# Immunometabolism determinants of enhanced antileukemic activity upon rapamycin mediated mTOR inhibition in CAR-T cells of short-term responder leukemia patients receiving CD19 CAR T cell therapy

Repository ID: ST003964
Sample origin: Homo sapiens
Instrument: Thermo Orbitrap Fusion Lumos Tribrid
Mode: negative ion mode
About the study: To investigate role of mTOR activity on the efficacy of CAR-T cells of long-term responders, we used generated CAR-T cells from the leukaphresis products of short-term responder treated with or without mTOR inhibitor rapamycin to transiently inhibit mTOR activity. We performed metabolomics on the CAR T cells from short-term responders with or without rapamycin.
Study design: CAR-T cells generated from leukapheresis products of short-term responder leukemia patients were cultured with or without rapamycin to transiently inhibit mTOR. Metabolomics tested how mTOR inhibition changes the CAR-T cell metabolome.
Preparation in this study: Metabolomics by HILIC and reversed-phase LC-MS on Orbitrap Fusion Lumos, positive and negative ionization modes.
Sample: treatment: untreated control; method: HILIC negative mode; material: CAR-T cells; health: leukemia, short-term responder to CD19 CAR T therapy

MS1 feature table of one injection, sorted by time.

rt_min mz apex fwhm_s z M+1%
7.63 239.040 1.1e5 10 - -
7.63 220.032 9.4e4 10 - -
7.63 272.978 4.1e4 11 - -
7.63 158.034 4.1e4 10 - -
7.64 112.990 5.8e4 32 - -
7.65 97.004 2.0e5 10 - -
7.66 114.031 2.4e5 10 - -
7.66 315.026 5.0e4 11 - -
7.68 242.014 7.1e4 10 - -
7.69 172.831 1.5e5 45 - -
7.70 288.102 2.1e5 11 1 14
7.70 118.927 4.9e4 3 - -
7.70 498.290 4.5e4 10 - -
7.73 225.927 1.1e5 36 - -
7.73 116.934 9.3e4 12 - -
7.79 118.927 5.0e4 3 - -
7.80 222.953 4.3e4 38 - -
7.88 425.124 4.8e4 84 - -
7.91 543.054 4.2e4 56 - -
7.92 272.883 7.8e4 24 - -
7.92 313.931 7.3e4 23 - -
7.98 763.599 1.1e5 4 1 41
7.99 83.025 1.1e5 30 - -
7.99 207.086 9.0e4 5 - -
8.02 214.022 1.0e5 6 - -
8.02 265.019 5.0e4 6 - -
8.03 116.934 7.7e4 9 - -
8.06 764.557 1.4e5 4 1 37
8.06 687.546 9.3e4 4 1 42
8.06 737.538 7.2e4 4 1 51
8.07 140.986 7.1e4 36 - -
8.07 759.567 5.1e4 3 1 47
8.08 103.040 2.1e5 26 - -
8.08 287.976 5.1e4 14 - -
8.08 202.108 4.2e4 5 - -
8.09 733.551 5.5e4 4 1 48
8.13 195.855 1.2e5 21 - -
8.13 254.063 4.4e4 45 - -
8.14 225.927 5.1e4 9 - -
8.15 497.168 1.6e5 5 1 25
8.15 248.080 1.1e5 4 2 24
8.16 197.852 1.5e5 21 - -
8.16 555.221 5.6e4 5 - -
8.21 199.850 7.8e4 21 - -
8.22 184.987 9.9e4 4 - -
8.22 116.934 7.0e4 5 - -
8.27 582.378 1.0e5 4 1 29
8.29 122.976 5.5e5 15 - -
8.30 209.969 9.8e4 12 - -
8.30 106.981 5.8e4 11 - -
8.31 224.917 8.0e4 11 - -
8.31 116.934 6.6e4 5 - -
8.31 125.991 4.3e4 10 - -
8.32 79.957 2.5e5 13 - -
8.32 192.067 5.8e4 5 - -
8.33 554.347 9.2e4 4 1 35
8.33 137.987 6.4e4 25 - -
8.33 298.957 5.4e4 11 - -
8.35 102.010 3.7e5 3 - -
8.35 151.061 1.8e5 8 - -
8.35 93.009 1.6e5 4 - -
8.35 500.279 4.6e4 5 - -
8.37 112.990 4.9e4 13 - -
8.40 262.087 3.4e5 15 1 9
8.40 237.950 8.6e4 29 - -
8.40 314.930 5.9e4 27 - -
8.40 241.085 4.2e4 4 - -
8.41 235.076 1.7e5 44 - -
8.41 116.934 5.8e4 5 - -
8.41 336.899 4.5e4 22 - -
8.42 166.018 1.9e5 15 - -
8.42 313.931 1.6e5 27 - -
8.42 292.891 4.8e4 27 - -
8.42 286.951 4.3e4 27 - -
8.42 234.921 4.2e4 29 - -
8.43 235.954 3.3e5 28 - -
8.43 236.953 1.0e5 28 - -
8.43 154.947 9.5e4 28 - -
8.43 98.972 6.7e4 21 - -
8.43 287.979 4.8e4 6 - -
8.43 127.001 4.6e4 45 - -
8.44 172.958 4.6e5 28 - -
8.44 232.925 2.0e5 28 - -
8.44 196.994 1.8e5 57 - -
8.44 278.001 1.1e5 27 - -
8.44 174.954 8.1e4 29 - -
8.44 96.976 1.5e5 31 - -
8.44 156.998 9.1e4 32 - -
8.44 228.084 5.0e4 4 - -
8.44 198.090 4.1e4 5 - -
8.45 222.135 4.5e5 4 1 8
8.45 232.979 5.7e4 27 - -
8.45 173.957 5.0e4 27 - -
8.46 265.050 6.9e4 17 - -
8.47 116.934 5.9e4 3 - -
8.47 287.978 5.9e4 6 - -
8.48 480.310 4.9e4 4 - -
8.49 178.051 2.5e5 4 1 12
8.49 273.979 7.5e4 36 - -
8.51 144.923 5.7e4 17 - -
8.52 100.934 1.3e5 21 - -
8.52 115.921 7.3e4 21 - -
8.52 759.519 4.6e4 4 1 56
8.53 287.979 4.7e4 3 - -
8.54 119.035 5.4e5 5 - -
8.54 194.906 2.3e5 29 - -
8.54 272.883 2.1e5 6 - -
8.54 286.912 2.1e5 14 - -
8.54 273.883 4.8e4 4 - -
8.54 175.018 4.6e4 11 - -
8.54 330.069 4.3e4 4 - -
8.54 210.931 2.9e5 16 - -
8.54 288.909 1.1e5 4 - -
8.54 250.982 1.0e5 15 - -
8.54 209.934 6.0e4 13 - -
8.54 216.854 4.5e4 5 - -
8.54 252.978 4.4e4 14 - -
8.54 212.927 4.1e4 22 - -
8.55 119.947 1.3e5 3 - -
8.55 121.944 4.4e4 3 - -
8.55 168.914 4.1e4 2 - -
8.56 168.836 2.3e5 6 - -
8.56 172.831 1.8e5 6 - -
8.56 97.965 7.7e4 2 - -
8.56 171.889 6.5e4 2 - -
8.56 209.949 6.5e4 2 - -
8.56 250.048 6.2e4 2 - -
8.56 252.045 4.8e4 2 - -
8.57 155.866 5.2e5 3 - -
8.57 132.900 4.8e5 4 - -
8.57 94.925 4.4e5 3 - -
8.57 170.833 3.5e5 5 - -
8.57 144.870 3.0e5 3 - -
8.57 146.867 2.8e5 3 - -
8.57 160.936 2.4e5 5 - -
8.57 239.905 2.2e5 3 - -
8.57 162.842 2.1e5 3 - -
8.57 227.023 2.0e5 3 - -
8.57 164.839 2.0e5 3 - -
8.57 303.050 2.0e5 3 - -
8.57 190.054 1.7e5 4 - -
8.57 201.802 1.6e5 3 - -
8.57 241.903 1.4e5 4 - -
8.57 169.834 1.2e5 7 - -
8.57 166.836 1.1e5 3 - -
8.57 319.056 1.1e5 2 - -
8.57 195.045 1.1e5 3 - -
8.57 275.036 1.0e5 4 - -
8.57 154.869 1.0e5 3 - -
8.57 108.902 9.9e4 3 - -
8.57 191.020 9.4e4 3 - -
8.57 148.864 9.1e4 3 - -
8.57 317.059 8.1e4 2 - -
8.57 96.922 7.6e4 3 - -
8.57 174.829 7.5e4 7 - -
8.57 138.890 7.3e4 4 - -
8.57 157.863 7.3e4 3 - -
8.57 156.866 7.0e4 3 - -
8.57 305.047 6.7e4 3 - -
8.57 182.930 6.6e4 2 - -
8.57 228.028 5.9e4 6 - -
8.57 371.105 5.7e4 3 - -
8.57 329.153 5.6e4 6 - -
8.57 215.861 5.4e4 2 - -
8.57 110.899 5.3e4 3 - -
8.57 238.913 5.0e4 10 - -
8.57 188.035 5.0e4 2 - -
8.57 276.978 4.6e4 2 - -
8.57 170.082 4.4e4 10 - -
8.57 321.053 4.4e4 2 - -
8.57 198.017 4.3e4 6 - -
8.57 151.874 4.1e4 3 - -
8.57 168.832 4.1e4 3 - -
8.58 96.970 2.1e5 4 - -
8.58 261.892 1.7e5 3 - -
8.58 263.889 1.0e5 3 - -
8.58 78.959 7.7e4 3 - -
8.58 297.869 6.3e4 3 - -
8.58 299.866 6.0e4 3 - -
8.58 211.001 5.0e4 5 - -
8.58 219.855 4.6e4 3 - -
8.59 162.839 3.9e5 6 - -
8.59 259.816 3.4e5 4 - -
8.59 116.010 1.4e5 17 - -
8.59 219.845 1.2e5 5 - -
8.59 167.837 1.0e5 7 - -
8.59 221.842 7.5e4 5 - -
8.59 256.822 7.5e4 4 - -
8.59 258.819 7.3e4 3 - -
8.59 253.827 6.8e4 4 - -
8.59 171.831 5.7e4 7 - -
8.59 116.004 5.7e4 3 - -
8.59 175.001 4.8e4 10 - -
8.59 261.813 4.3e4 4 - -
8.60 213.880 6.3e4 7 - -
8.61 173.004 1.2e5 9 - -
8.61 134.901 5.2e4 6 - -
8.64 180.860 5.0e4 14 - -
8.64 176.039 4.4e4 3 - -
8.65 130.957 9.1e4 11 - -
8.65 174.964 7.3e4 10 - -
8.65 198.954 6.4e4 9 - -
8.66 87.973 2.5e5 6 - -
8.67 125.946 8.0e4 6 - -
8.70 121.044 1.7e5 3 - -
8.70 132.900 9.7e4 4 - -
8.70 101.024 8.2e4 2 - -
8.71 106.923 7.3e4 7 - -
8.72 125.946 1.2e5 3 - -
8.73 94.991 6.4e4 5 - -
8.73 462.990 5.6e4 9 - -
8.73 356.983 5.2e4 9 - -
8.73 303.980 5.0e4 10 - -
8.73 328.484 4.4e4 10 - -
8.74 115.040 1.3e5 10 - -
8.74 354.986 4.2e4 10 - -
8.76 88.004 9.2e4 4 - -
8.76 122.084 5.3e4 4 - -
8.77 121.078 7.0e4 5 - -
8.77 301.983 5.7e4 11 - -
8.77 152.117 5.6e4 7 - -
8.77 409.986 4.3e4 11 1 29
8.77 250.976 4.2e4 11 - -
8.78 195.976 2.2e5 11 - -
8.78 108.920 9.2e4 11 - -
8.79 87.973 4.4e5 11 - -
8.79 140.976 3.5e5 12 - -
8.79 125.946 1.5e5 4 - -
8.79 123.949 1.4e5 12 - -
8.79 106.923 8.6e4 7 - -
8.79 248.979 6.9e4 10 - -
8.79 131.035 5.8e4 5 - -
8.79 329.483 5.2e4 11 - -
8.79 127.943 5.0e4 11 - -
8.79 142.973 3.4e5 12 - -
8.79 89.970 3.1e5 13 - -
8.79 74.940 1.7e5 18 - -
8.79 193.979 1.7e5 11 - -
8.79 144.970 1.2e5 12 - -
8.79 197.973 1.1e5 11 - -
8.79 91.967 5.5e4 13 - -
8.79 96.988 4.3e4 8 - -
8.80 94.991 9.3e4 6 - -
8.81 136.863 5.4e5 7 - -
8.81 88.067 4.5e4 9 - -
8.82 77.055 1.1e5 8 - -
8.82 138.860 7.7e4 7 - -
8.82 128.035 6.4e4 10 - -
8.82 145.051 6.3e4 15 - -
8.82 106.078 5.9e4 7 - -
8.82 150.067 5.7e4 7 1 20
8.82 120.038 4.5e4 18 - -
8.83 117.019 2.7e5 13 - -
8.83 122.084 8.9e4 16 - -
8.83 112.999 5.5e4 14 - -
8.83 94.995 4.4e4 16 - -
8.84 88.004 2.0e5 14 - -
8.85 139.897 4.1e5 13 - -
8.85 141.895 2.3e5 13 - -
8.85 116.918 1.2e5 19 - -
8.85 130.957 9.1e4 8 - -
8.85 143.892 6.0e4 13 - -
8.86 114.920 4.8e5 15 - -
8.86 87.009 3.6e5 69 - -
8.86 94.965 9.9e4 7 - -
8.86 195.906 4.9e4 3 - -
8.86 118.927 4.4e4 2 - -
8.87 194.906 3.4e5 3 - -
8.87 159.939 2.2e5 9 1 8
8.87 210.931 1.5e5 3 - -
8.87 208.935 1.4e5 3 - -
8.87 219.845 1.2e5 8 - -
8.87 213.880 9.7e4 4 - -
8.87 118.001 5.2e4 3 - -
8.87 218.965 5.1e4 13 - -
8.87 212.927 5.1e4 3 - -
8.88 160.842 4.8e5 13 - -
8.88 162.839 4.3e5 13 - -
8.88 259.816 4.0e5 9 - -
8.88 115.040 1.7e5 4 - -
8.88 164.836 1.1e5 10 - -
8.88 221.842 8.0e4 7 - -
8.88 116.004 7.7e4 3 - -
8.88 258.819 7.3e4 9 - -
8.88 196.902 5.0e4 3 - -
8.89 78.959 9.0e4 20 - -
8.89 256.822 7.5e4 8 - -
8.90 123.902 3.4e5 10 - -
8.90 96.970 2.3e5 12 - -
8.90 261.892 1.8e5 9 - -
8.90 297.869 7.9e4 8 - -
8.90 253.827 6.5e4 9 - -
8.90 121.030 1.8e5 10 - -
8.90 132.993 8.2e4 9 - -
8.90 157.916 5.3e4 19 - -
8.91 130.996 4.9e5 12 - -
8.91 319.056 1.3e5 23 - -
8.91 317.059 8.9e4 24 - -
8.91 321.053 6.1e4 23 - -
8.92 227.023 3.0e5 15 - -
8.93 144.067 6.0e4 6 - -
8.94 187.098 1.2e5 11 1 12
8.95 117.929 2.3e5 11 - -
8.95 160.936 2.3e5 11 - -
8.95 241.903 1.2e5 19 - -
8.95 238.913 6.9e4 24 - -
8.95 118.927 6.1e4 16 - -
8.95 213.017 5.5e4 14 - -
8.95 219.855 4.4e4 16 - -
8.96 144.870 3.1e5 22 - -
8.96 130.889 5.1e4 26 - -
8.97 148.864 9.0e4 21 - -
8.97 216.981 7.7e4 4 - -
8.97 109.041 4.7e4 28 - -
8.98 94.925 5.2e5 29 - -
8.98 172.843 1.6e5 8 - -
8.98 174.840 1.5e5 8 - -
8.98 154.869 1.4e5 9 - -
8.98 102.010 1.0e5 17 - -
8.98 156.866 9.6e4 9 - -
8.98 152.002 9.4e4 11 - -
8.98 181.838 6.0e4 6 - -
8.98 176.837 4.8e4 8 - -
8.98 128.892 4.5e4 26 - -
8.99 146.867 2.9e5 20 - -
8.99 162.842 2.0e5 15 - -
8.99 164.839 1.8e5 18 - -
8.99 239.905 1.8e5 19 - -
8.99 157.863 1.3e5 21 - -
8.99 166.836 1.0e5 17 - -
8.99 179.841 6.7e4 6 - -
8.99 151.874 6.4e4 9 - -
8.99 415.083 5.2e4 24 - -
8.99 217.858 5.0e4 10 - -
8.99 411.089 4.5e4 27 - -
8.99 280.988 4.1e4 28 - -
8.99 90.028 1.3e5 2 - -
8.99 138.890 1.2e5 21 - -
8.99 122.976 9.2e4 56 - -
9.00 182.930 1.1e5 15 1 15
9.00 87.020 7.3e4 18 - -
9.00 174.829 5.6e4 17 - -
9.00 157.908 4.8e4 12 - -
9.01 134.897 1.3e5 6 - -
9.01 137.874 4.1e4 9 - -
9.02 134.901 1.2e5 11 - -
9.03 201.802 3.1e5 19 - -
9.03 213.889 1.7e5 7 - -
9.03 193.816 1.3e5 20 - -
9.03 249.055 8.2e4 4 - -
9.04 265.050 1.3e5 8 - -
9.04 215.886 1.1e5 7 - -
9.04 221.060 6.8e4 4 - -
9.04 273.020 5.5e4 5 - -
9.04 198.954 5.0e4 11 - -
9.04 276.978 4.3e4 9 - -
9.05 186.046 3.1e5 4 - -
9.05 99.926 2.7e5 9 - -
9.05 115.021 1.3e5 5 - -
9.05 213.004 6.0e4 5 - -
9.05 155.952 5.7e4 4 - -
9.05 125.873 4.2e4 7 - -
9.06 243.062 1.3e5 4 - -
9.06 125.001 4.9e4 5 - -
9.06 221.012 4.2e4 4 - -
9.07 121.044 2.2e5 48 - -
9.07 209.949 1.3e5 16 - -
9.07 206.102 5.3e4 5 - -
9.07 257.984 4.7e4 6 - -
9.09 103.004 1.2e5 16 - -
9.10 223.039 2.3e5 8 1 8
9.10 97.965 7.0e4 45 - -
9.10 129.994 5.2e4 21 - -
9.11 136.898 8.7e4 5 - -
9.11 224.024 6.4e4 21 - -
9.11 507.116 5.3e4 26 - -
9.12 413.086 7.2e4 27 - -
9.13 172.843 1.3e5 6 - -
9.13 174.840 1.2e5 6 - -
9.14 176.837 4.5e4 6 - -
9.16 221.842 5.9e4 12 - -
9.17 282.985 4.2e4 36 - -
9.17 101.024 1.8e5 60 - -
9.17 134.900 8.9e4 11 1 18
9.18 219.845 9.6e4 12 - -
9.18 134.901 7.7e4 6 - -
9.18 143.035 7.6e4 11 - -
9.18 253.827 5.9e4 13 - -
9.19 100.934 2.3e5 5 - -
9.19 263.889 1.2e5 12 - -
9.19 115.921 1.1e5 5 - -
9.19 144.923 1.0e5 4 - -
9.19 213.880 9.3e4 11 - -
9.19 299.866 7.6e4 11 - -
9.19 261.813 5.9e4 10 - -
9.19 283.030 5.3e4 5 - -
9.19 360.239 4.6e4 13 - -
9.19 509.113 4.3e4 28 - -
9.20 98.907 1.7e5 8 - -
9.20 242.052 1.2e5 10 - -
